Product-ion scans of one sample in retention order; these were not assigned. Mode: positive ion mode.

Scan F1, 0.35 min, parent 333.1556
-----
1. 111.042, int 106
2. 187.091, int 999
3. 190.082, int 138
4. 212.090, int 79
5. 215.113, int 100
6. 225.060, int 83
7. 227.112, int 141
8. 241.093, int 182
9. 255.105, int 353
10. 273.116, int 258
11. 283.102, int 265
12. 301.112, int 476
13. 315.125, int 302
14. 316.131, int 120
-----

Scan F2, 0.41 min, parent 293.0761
-----
1. 112.896, int 999
2. 136.940, int 143
3. 293.076, int 641
-----

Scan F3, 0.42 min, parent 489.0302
-----
1. 112.896, int 328
2. 136.940, int 225
3. 210.873, int 87
4. 218.943, int 56
5. 234.917, int 126
6. 292.876, int 659
7. 293.076, int 200
8. 308.850, int 240
9. 309.050, int 999
10. 316.919, int 76
11. 332.894, int 58
12. 390.852, int 111
13. 391.054, int 314
14. 489.031, int 284
-----

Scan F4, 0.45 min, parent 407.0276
-----
1. 112.895, int 126
2. 136.940, int 46
3. 210.872, int 58
4. 308.849, int 175
5. 309.050, int 999
6. 407.026, int 176
-----

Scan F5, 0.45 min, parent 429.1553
-----
1. 129.055, int 21
2. 136.938, int 14
3. 166.950, int 28
4. 197.117, int 17
5. 215.128, int 59
6. 249.029, int 20
7. 265.045, int 19
8. 301.198, int 14
9. 327.150, int 17
10. 330.957, int 35
11. 331.077, int 22
12. 346.923, int 19
13. 355.126, int 15
14. 429.153, int 999
-----

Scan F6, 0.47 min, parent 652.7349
-----
1. 112.896, int 24
2. 136.939, int 17
3. 176.876, int 18
4. 218.942, int 18
5. 292.875, int 67
6. 293.078, int 17
7. 309.053, int 32
8. 456.886, int 38
9. 472.856, int 26
10. 473.054, int 20
11. 554.859, int 71
12. 555.051, int 24
13. 635.184, int 18
14. 652.734, int 999
-----

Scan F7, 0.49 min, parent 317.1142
-----
1. 136.940, int 999
2. 218.943, int 460
3. 234.916, int 191
4. 299.139, int 62
5. 317.116, int 617
-----

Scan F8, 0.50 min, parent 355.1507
-----
1. 79.053, int 36
2. 114.892, int 40
3. 135.077, int 60
4. 138.937, int 51
5. 160.905, int 41
6. 229.044, int 37
7. 255.091, int 73
8. 273.066, int 71
9. 294.927, int 122
10. 295.132, int 37
11. 295.226, int 97
12. 309.075, int 38
13. 338.217, int 59
14. 355.150, int 999
-----

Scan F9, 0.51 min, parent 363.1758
-----
1. 121.062, int 40
2. 138.974, int 105
3. 166.953, int 41
4. 265.115, int 39
5. 280.950, int 75
6. 281.016, int 75
7. 281.056, int 71
8. 281.112, int 35
9. 281.135, int 35
10. 291.173, int 45
11. 303.129, int 73
12. 318.951, int 102
13. 345.202, int 127
14. 363.178, int 999
-----

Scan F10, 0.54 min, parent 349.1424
-----
1. 88.121, int 37
2. 113.096, int 7
3. 187.099, int 63
4. 267.122, int 21
5. 291.077, int 34
6. 296.229, int 101
7. 308.132, int 115
8. 331.186, int 12
9. 349.141, int 999
-----

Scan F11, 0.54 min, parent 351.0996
-----
1. 104.992, int 92
2. 112.896, int 85
3. 147.118, int 49
4. 169.100, int 39
5. 179.083, int 40
6. 186.993, int 212
7. 187.095, int 159
8. 188.098, int 174
9. 252.916, int 111
10. 269.008, int 115
11. 269.055, int 49
12. 269.063, int 164
13. 334.209, int 73
14. 351.102, int 999
-----

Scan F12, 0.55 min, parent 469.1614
-----
1. 332.129, int 8
2. 395.090, int 11
3. 396.101, int 5
4. 409.163, int 29
5. 433.293, int 11
6. 452.169, int 25
7. 469.162, int 999
-----

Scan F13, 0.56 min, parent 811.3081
-----
1. 397.116, int 34
2. 397.199, int 180
3. 397.224, int 34
4. 423.777, int 47
5. 425.134, int 999
6. 437.203, int 106
7. 453.167, int 352
8. 454.166, int 46
9. 455.174, int 84
10. 729.334, int 31
11. 811.306, int 217
-----

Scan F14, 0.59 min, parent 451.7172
-----
1. 160.114, int 58
2. 417.294, int 94
3. 437.195, int 999
-----

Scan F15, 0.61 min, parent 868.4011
-----
1. 453.167, int 999
2. 454.171, int 968
-----

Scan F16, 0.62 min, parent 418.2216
-----
1. 111.043, int 50
2. 119.086, int 530
3. 120.089, int 538
4. 121.092, int 190
5. 122.095, int 30
6. 129.054, int 36
7. 135.079, int 34
8. 187.094, int 70
9. 215.128, int 82
10. 255.158, int 38
11. 273.168, int 44
12. 401.217, int 999
13. 418.221, int 890
-----

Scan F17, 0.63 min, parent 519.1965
-----
1. 437.193, int 999
2. 459.177, int 33
3. 519.197, int 101
-----

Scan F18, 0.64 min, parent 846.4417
-----
1. 119.085, int 167
2. 135.080, int 57
3. 281.138, int 105
4. 415.212, int 999
5. 432.239, int 433
6. 846.445, int 136
-----

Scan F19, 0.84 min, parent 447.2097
-----
1. 129.055, int 31
2. 165.030, int 41
3. 215.128, int 75
4. 216.131, int 73
5. 353.188, int 61
6. 391.143, int 32
7. 430.252, int 999
8. 447.207, int 367
-----

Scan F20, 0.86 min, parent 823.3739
-----
1. 407.187, int 38
2. 409.174, int 324
3. 437.194, int 999
4. 438.198, int 57
5. 453.166, int 77
6. 454.171, int 43
7. 455.169, int 74
-----

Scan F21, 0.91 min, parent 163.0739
-----
1. 50.016, int 51
2. 51.032, int 61
3. 53.042, int 96
4. 77.040, int 637
5. 95.051, int 51
6. 105.034, int 999
7. 163.076, int 650
-----

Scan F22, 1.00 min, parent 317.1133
-----
1. 71.086, int 46
2. 142.135, int 43
3. 180.145, int 66
4. 196.946, int 54
5. 246.229, int 179
6. 254.257, int 74
7. 256.963, int 278
8. 257.008, int 50
9. 264.238, int 158
10. 274.971, int 102
11. 281.245, int 118
12. 282.251, int 886
13. 300.262, int 958
14. 317.114, int 999
-----

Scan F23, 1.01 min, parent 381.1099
-----
1. 88.113, int 18
2. 133.090, int 36
3. 172.941, int 14
4. 185.096, int 38
5. 260.958, int 38
6. 321.011, int 28
7. 321.207, int 17
8. 321.252, int 17
9. 321.291, int 26
10. 345.277, int 31
11. 363.223, int 34
12. 363.252, int 14
13. 363.290, int 27
14. 381.109, int 999
-----

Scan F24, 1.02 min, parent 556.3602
-----
1. 100.114, int 91
2. 119.085, int 79
3. 161.134, int 36
4. 162.956, int 25
5. 261.111, int 41
6. 263.126, int 55
7. 327.200, int 29
8. 439.246, int 51
9. 457.255, int 67
10. 497.209, int 104
11. 503.420, int 26
12. 521.409, int 52
13. 539.405, int 27
14. 556.364, int 999
-----

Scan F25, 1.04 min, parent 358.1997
-----
1. 91.054, int 131
2. 149.023, int 246
3. 205.084, int 138
4. 256.962, int 320
5. 263.239, int 91
6. 274.981, int 100
7. 281.248, int 133
8. 309.246, int 75
9. 313.145, int 578
10. 323.290, int 101
11. 341.094, int 999
12. 341.271, int 149
13. 342.098, int 81
14. 358.203, int 949
-----

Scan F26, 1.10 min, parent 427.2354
-----
1. 59.064, int 314
2. 88.112, int 52
3. 89.117, int 21
4. 119.087, int 115
5. 133.062, int 29
6. 262.980, int 36
7. 329.122, int 71
8. 344.982, int 40
9. 353.187, int 32
10. 363.220, int 21
11. 385.173, int 22
12. 395.188, int 33
13. 409.336, int 45
14. 427.236, int 999
-----

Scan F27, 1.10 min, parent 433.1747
-----
1. 119.086, int 580
2. 120.089, int 161
3. 135.080, int 149
4. 136.084, int 121
5. 281.139, int 50
6. 351.100, int 88
7. 387.332, int 46
8. 391.178, int 47
9. 392.172, int 170
10. 415.213, int 59
11. 415.320, int 46
12. 415.357, int 101
13. 416.215, int 999
14. 433.181, int 151
-----

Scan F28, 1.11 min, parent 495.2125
-----
1. 104.107, int 107
2. 105.110, int 34
3. 184.073, int 716
4. 185.076, int 263
5. 312.258, int 44
6. 374.938, int 85
7. 389.343, int 49
8. 415.274, int 37
9. 417.338, int 36
10. 435.159, int 65
11. 435.348, int 38
12. 477.315, int 162
13. 477.389, int 79
14. 495.214, int 999
-----

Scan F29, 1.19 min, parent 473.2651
-----
1. 59.062, int 335
2. 119.084, int 18
3. 120.089, int 12
4. 413.340, int 27
5. 455.349, int 25
6. 456.249, int 16
7. 473.264, int 999
-----

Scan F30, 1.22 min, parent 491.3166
-----
1. 104.107, int 122
2. 124.999, int 144
3. 166.062, int 126
4. 184.073, int 999
5. 189.164, int 118
6. 341.253, int 113
7. 379.178, int 119
8. 387.258, int 145
9. 431.349, int 213
10. 435.224, int 153
11. 455.345, int 131
12. 473.359, int 312
13. 473.376, int 227
14. 489.754, int 244
-----

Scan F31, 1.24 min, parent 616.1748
-----
1. 104.106, int 28
2. 146.980, int 7
3. 215.127, int 9
4. 483.258, int 94
5. 499.224, int 142
6. 513.138, int 28
7. 542.317, int 175
8. 557.164, int 155
9. 558.297, int 206
10. 558.337, int 19
11. 581.399, int 30
12. 599.431, int 20
13. 616.176, int 999
-----

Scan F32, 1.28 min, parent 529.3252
-----
1. 59.061, int 70
2. 59.071, int 19
3. 81.073, int 14
4. 115.089, int 16
5. 221.075, int 15
6. 307.186, int 18
7. 409.175, int 31
8. 458.368, int 22
9. 470.210, int 188
10. 494.398, int 56
11. 511.309, int 17
12. 512.397, int 17
13. 516.315, int 17
14. 529.329, int 999
-----

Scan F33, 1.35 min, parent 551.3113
-----
1. 86.098, int 13
2. 104.107, int 86
3. 184.073, int 26
4. 240.099, int 22
5. 319.193, int 17
6. 343.195, int 52
7. 448.261, int 15
8. 479.191, int 24
9. 491.282, int 26
10. 492.276, int 54
11. 502.338, int 37
12. 521.780, int 60
13. 526.332, int 55
14. 551.313, int 999
-----

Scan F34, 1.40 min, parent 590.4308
-----
1. 104.107, int 96
2. 133.085, int 51
3. 146.982, int 37
4. 177.113, int 35
5. 247.205, int 26
6. 291.232, int 71
7. 407.255, int 35
8. 447.261, int 63
9. 487.213, int 27
10. 507.248, int 29
11. 531.248, int 725
12. 573.400, int 303
13. 590.426, int 999
-----

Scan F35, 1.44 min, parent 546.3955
-----
1. 104.108, int 64
2. 125.000, int 37
3. 184.073, int 999
4. 185.076, int 74
5. 186.078, int 44
6. 291.232, int 31
7. 403.232, int 35
8. 485.204, int 35
9. 528.338, int 151
10. 529.373, int 164
11. 546.398, int 314
-----

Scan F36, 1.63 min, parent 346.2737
-----
1. 98.984, int 269
2. 107.085, int 74
3. 121.015, int 78
4. 145.099, int 86
5. 176.989, int 127
6. 197.054, int 67
7. 252.993, int 208
8. 265.214, int 77
9. 295.197, int 82
10. 328.230, int 172
11. 329.005, int 210
12. 329.082, int 86
13. 329.265, int 65
14. 346.278, int 999
-----

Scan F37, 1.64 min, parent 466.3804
-----
1. 189.162, int 76
2. 195.131, int 103
3. 223.170, int 215
4. 224.173, int 152
5. 273.253, int 92
6. 283.244, int 140
7. 319.229, int 231
8. 347.294, int 103
9. 389.340, int 461
10. 395.330, int 165
11. 413.342, int 881
12. 431.351, int 999
13. 449.365, int 818
14. 466.382, int 554
-----

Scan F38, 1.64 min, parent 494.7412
-----
1. 88.111, int 157
2. 165.034, int 33
3. 184.072, int 448
4. 229.005, int 175
5. 375.185, int 999
6. 416.360, int 157
7. 435.170, int 892
8. 437.199, int 54
9. 459.387, int 165
-----

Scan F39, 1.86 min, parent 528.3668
-----
1. 104.107, int 72
2. 161.017, int 34
3. 184.074, int 101
4. 339.287, int 52
5. 345.297, int 21
6. 425.263, int 37
7. 469.290, int 511
8. 487.200, int 99
9. 504.341, int 27
10. 528.363, int 999
-----

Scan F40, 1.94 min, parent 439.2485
-----
1. 135.080, int 74
2. 207.100, int 37
3. 263.128, int 38
4. 319.193, int 999
5. 337.206, int 310
6. 379.214, int 105
7. 379.250, int 38
8. 422.357, int 53
9. 439.246, int 382
-----

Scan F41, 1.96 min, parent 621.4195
-----
1. 184.072, int 12
2. 322.225, int 17
3. 466.178, int 16
4. 502.253, int 11
5. 517.177, int 11
6. 545.348, int 11
7. 561.305, int 64
8. 591.379, int 16
9. 621.413, int 999
-----

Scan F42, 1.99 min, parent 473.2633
-----
1. 59.062, int 155
2. 146.986, int 27
3. 311.235, int 11
4. 327.289, int 38
5. 391.207, int 24
6. 413.346, int 39
7. 429.244, int 19
8. 455.338, int 13
9. 473.264, int 999
-----

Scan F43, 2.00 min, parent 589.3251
-----
1. 59.062, int 128
2. 309.201, int 9
3. 337.239, int 7
4. 339.251, int 7
5. 504.345, int 11
6. 529.325, int 9
7. 531.279, int 15
8. 554.382, int 6
9. 571.455, int 12
10. 587.507, int 11
11. 589.327, int 999
-----

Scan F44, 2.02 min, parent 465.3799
-----
1. 113.000, int 121
2. 117.010, int 121
3. 133.085, int 119
4. 147.019, int 167
5. 195.041, int 333
6. 213.052, int 959
7. 259.013, int 999
8. 283.175, int 357
9. 409.119, int 200
10. 412.337, int 108
11. 430.352, int 75
12. 447.166, int 85
13. 448.349, int 79
14. 465.378, int 265
-----

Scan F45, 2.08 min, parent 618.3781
-----
1. 88.076, int 20
2. 88.113, int 447
3. 119.085, int 26
4. 397.200, int 16
5. 531.273, int 82
6. 618.377, int 999
-----

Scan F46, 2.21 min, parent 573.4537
-----
1. 256.962, int 22
2. 261.045, int 40
3. 401.346, int 32
4. 453.183, int 532
5. 457.143, int 29
6. 471.194, int 289
7. 513.207, int 28
8. 513.322, int 132
9. 531.162, int 21
10. 531.344, int 37
11. 532.169, int 110
12. 537.431, int 78
13. 555.437, int 167
14. 573.449, int 999
-----

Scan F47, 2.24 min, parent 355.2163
-----
1. 295.194, int 999
2. 313.204, int 439
3. 331.218, int 53
4. 355.215, int 69
-----

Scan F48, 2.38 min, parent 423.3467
-----
1. 184.071, int 39
2. 282.164, int 101
3. 291.168, int 59
4. 321.209, int 87
5. 322.214, int 275
6. 323.226, int 31
7. 339.219, int 63
8. 340.223, int 100
9. 363.188, int 33
10. 363.243, int 24
11. 363.282, int 36
12. 405.338, int 70
13. 405.375, int 45
14. 423.343, int 999
-----

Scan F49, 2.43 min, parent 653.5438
-----
1. 59.061, int 108
2. 184.077, int 97
3. 185.073, int 58
4. 219.175, int 42
5. 295.200, int 73
6. 337.208, int 79
7. 355.221, int 161
8. 487.286, int 47
9. 511.278, int 64
10. 546.347, int 133
11. 635.443, int 72
12. 636.290, int 144
13. 637.292, int 288
14. 653.548, int 999
-----

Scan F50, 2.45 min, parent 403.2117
-----
1. 121.101, int 14
2. 129.016, int 11
3. 177.162, int 13
4. 209.153, int 19
5. 221.154, int 19
6. 273.217, int 11
7. 284.266, int 8
8. 321.209, int 219
9. 339.222, int 62
10. 343.202, int 15
11. 343.216, int 18
12. 361.205, int 56
13. 385.287, int 26
14. 403.215, int 999
-----

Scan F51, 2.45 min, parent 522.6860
-----
1. 104.107, int 109
2. 184.073, int 999
3. 339.295, int 72
4. 386.315, int 68
5. 403.214, int 305
6. 459.218, int 111
7. 463.224, int 140
8. 477.227, int 148
9. 481.226, int 114
10. 501.375, int 607
11. 504.340, int 153
12. 504.437, int 78
13. 505.312, int 78
14. 505.421, int 97
-----

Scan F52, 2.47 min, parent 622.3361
-----
1. 104.107, int 57
2. 162.946, int 16
3. 184.073, int 49
4. 236.982, int 10
5. 323.227, int 13
6. 447.218, int 26
7. 459.212, int 16
8. 459.225, int 11
9. 465.228, int 11
10. 503.242, int 20
11. 506.291, int 70
12. 562.207, int 12
13. 562.318, int 109
14. 622.341, int 999
-----

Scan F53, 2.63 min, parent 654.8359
-----
1. 525.180, int 49
2. 526.184, int 85
3. 581.243, int 151
4. 582.247, int 437
5. 637.306, int 251
6. 638.309, int 999
-----

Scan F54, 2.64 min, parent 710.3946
-----
1. 74.097, int 174
2. 337.022, int 20
3. 393.086, int 21
4. 469.120, int 21
5. 525.178, int 93
6. 581.243, int 163
7. 637.305, int 65
8. 638.306, int 34
9. 650.364, int 7
10. 708.119, int 10
11. 710.394, int 999
-----

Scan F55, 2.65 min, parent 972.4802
-----
1. 581.241, int 159
2. 637.304, int 999
3. 638.309, int 231
4. 654.332, int 269
5. 655.335, int 56
6. 972.481, int 186
-----

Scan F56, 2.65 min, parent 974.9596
-----
1. 581.242, int 155
2. 637.304, int 999
3. 638.309, int 173
4. 654.333, int 148
5. 655.335, int 30
6. 659.286, int 719
7. 660.289, int 113
8. 966.445, int 31
9. 974.957, int 577
-----

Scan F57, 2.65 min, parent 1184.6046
-----
1. 119.085, int 37
2. 397.200, int 60
3. 411.177, int 31
4. 531.273, int 999
5. 548.302, int 74
6. 637.303, int 106
7. 659.285, int 31
8. 1184.596, int 339
-----

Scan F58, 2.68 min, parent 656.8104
-----
1. 525.181, int 76
2. 526.185, int 33
3. 527.187, int 57
4. 528.189, int 56
5. 581.244, int 361
6. 582.247, int 113
7. 583.250, int 225
8. 584.254, int 299
9. 637.307, int 999
10. 638.311, int 267
11. 639.313, int 386
12. 640.317, int 991
13. 654.335, int 146
14. 656.813, int 192
-----

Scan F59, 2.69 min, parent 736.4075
-----
1. 83.087, int 10
2. 100.113, int 158
3. 581.244, int 6
4. 637.304, int 10
5. 656.279, int 10
6. 665.283, int 9
7. 734.029, int 5
8. 736.412, int 999
-----

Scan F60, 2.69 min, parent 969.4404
-----
1. 643.314, int 145
2. 644.316, int 20
3. 651.300, int 127
4. 651.802, int 41
5. 659.287, int 554
6. 660.293, int 128
7. 661.325, int 92
8. 662.321, int 25
9. 966.306, int 17
10. 969.451, int 999
-----

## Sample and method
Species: Homo sapiens
Preparation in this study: Serum lipid extraction.
Clinical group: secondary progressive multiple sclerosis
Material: serum
Method: LC-QTOF positive mode
Project: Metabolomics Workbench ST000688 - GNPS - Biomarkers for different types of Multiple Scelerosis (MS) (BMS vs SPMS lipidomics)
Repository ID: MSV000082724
